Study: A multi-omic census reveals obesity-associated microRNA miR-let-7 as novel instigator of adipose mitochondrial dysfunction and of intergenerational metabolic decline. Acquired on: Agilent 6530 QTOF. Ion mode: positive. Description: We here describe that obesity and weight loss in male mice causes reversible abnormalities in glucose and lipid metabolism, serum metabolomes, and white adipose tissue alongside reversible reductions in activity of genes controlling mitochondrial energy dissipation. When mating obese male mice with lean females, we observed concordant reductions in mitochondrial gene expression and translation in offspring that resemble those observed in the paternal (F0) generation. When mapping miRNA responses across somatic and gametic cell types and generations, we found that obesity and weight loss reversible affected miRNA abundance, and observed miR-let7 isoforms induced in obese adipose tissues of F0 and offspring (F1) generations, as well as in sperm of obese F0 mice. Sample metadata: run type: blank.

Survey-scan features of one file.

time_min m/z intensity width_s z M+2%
4.97 851.218 2.4e3 4 - -
4.97 210.059 2.2e3 4 - -
4.97 508.206 1.9e3 3 1 -
4.97 103.055 1.1e3 2 - -
4.97 222.534 7.9e2 3 - -
4.97 93.070 7.7e2 2 - -
4.98 842.206 3.2e3 3 - -
4.98 465.110 2.9e3 4 - -
4.98 490.067 2.8e3 4 - -
4.98 98.984 2.6e3 3 - -
4.98 841.209 2.4e3 2 - -
4.98 147.080 2.3e3 4 - -
4.98 884.206 1.8e3 2 - -
4.98 226.037 1.8e3 5 2 -
4.98 847.205 1.6e3 2 1 -
4.98 399.153 1.4e3 2 - -
4.98 105.045 1.3e3 2 - -
4.98 224.538 1.0e3 4 - -
4.98 453.061 9.7e2 3 - -
4.98 407.126 3.1e3 3 - -
4.98 213.052 2.3e3 2 - -
4.98 337.162 1.8e3 3 - -
4.98 419.304 1.7e3 3 - -
4.98 838.205 1.6e3 2 1 -
4.98 231.063 1.5e3 2 - -
4.98 224.542 1.3e3 3 - -
4.98 466.086 1.1e3 3 - -
4.98 234.207 8.6e2 2 - -
4.99 209.114 3.3e3 4 - -
4.99 865.186 3.1e3 4 1 21
4.99 209.063 2.2e3 3 - -
4.99 852.221 1.0e3 3 - -
4.99 462.070 9.7e2 3 - -
5.00 447.069 2.1e3 4 - -
5.00 263.079 1.7e3 3 - -
5.00 491.073 1.1e3 4 - -
5.00 965.327 2.6e3 2 1 -
5.00 519.161 1.6e3 2 - -
5.00 497.176 1.6e3 3 1 -
5.00 563.186 1.3e3 5 - -
5.01 534.209 1.1e3 1 - -
5.01 639.260 9.8e2 4 - -
5.01 633.304 2.9e3 3 1 -
5.01 855.228 2.1e3 4 - -
5.01 720.355 1.9e3 2 - -
5.01 675.217 1.7e3 2 - -
5.01 517.053 1.3e3 2 - -
5.01 110.012 9.1e2 4 - -
5.02 521.154 2.6e3 2 - -
5.02 116.073 2.0e3 3 - -
5.02 409.129 1.9e3 2 - -
5.02 101.077 1.5e3 4 - -
5.02 195.992 8.2e2 6 - -
5.02 183.099 8.0e2 2 - -
5.02 631.192 3.3e3 1 - -
5.02 125.987 3.0e3 3 - -
5.02 587.164 2.8e3 1 - -
5.02 455.083 2.4e3 5 - -
5.02 617.226 1.6e3 1 - -
5.02 595.238 1.1e3 5 - -
5.02 167.015 1.1e3 3 - -
5.02 391.283 1.1e3 2 - -
5.02 90.008 1.0e3 10 - -
5.02 585.224 9.7e2 3 - -
5.02 179.991 7.4e2 1 - -
5.03 81.521 2.8e3 3 - -
5.03 116.070 2.5e3 3 - -
5.03 565.182 2.2e3 3 - -
5.03 263.075 1.6e3 4 - -
5.03 541.206 1.4e3 6 - -
5.03 704.268 1.1e3 2 - -
5.03 378.189 1.1e3 2 - -
5.03 629.191 1.0e3 1 - -
5.03 694.142 9.3e2 10 - -
5.03 764.378 8.6e2 1 - -
5.03 431.143 2.5e3 2 - -
5.03 893.253 1.9e3 3 - -
5.03 284.058 1.1e3 3 - -
5.04 409.157 3.4e3 2 - -
5.04 887.231 2.9e3 2 1 27
5.04 491.097 2.7e3 3 - -
5.04 492.095 2.6e3 4 - -
5.04 171.100 1.9e3 3 - -
5.04 924.305 1.8e3 3 - -
5.04 651.235 1.3e3 9 1 -
5.04 926.259 1.1e3 2 - -
5.04 954.248 9.7e2 3 - -
5.05 232.071 3.0e3 3 - -
5.05 509.138 2.8e3 3 - -
5.05 231.073 2.6e3 3 - -
5.05 209.117 2.4e3 2 - -
5.05 257.080 2.4e3 3 - -
5.05 213.052 1.8e3 2 - -
5.05 301.107 1.5e3 2 - -
5.05 497.087 1.2e3 3 - -
5.05 501.102 1.0e3 3 - -
5.05 105.046 9.3e2 2 - -
5.06 534.095 2.9e3 3 1 -
5.06 930.259 2.5e3 3 - -
5.06 552.231 2.0e3 2 - -
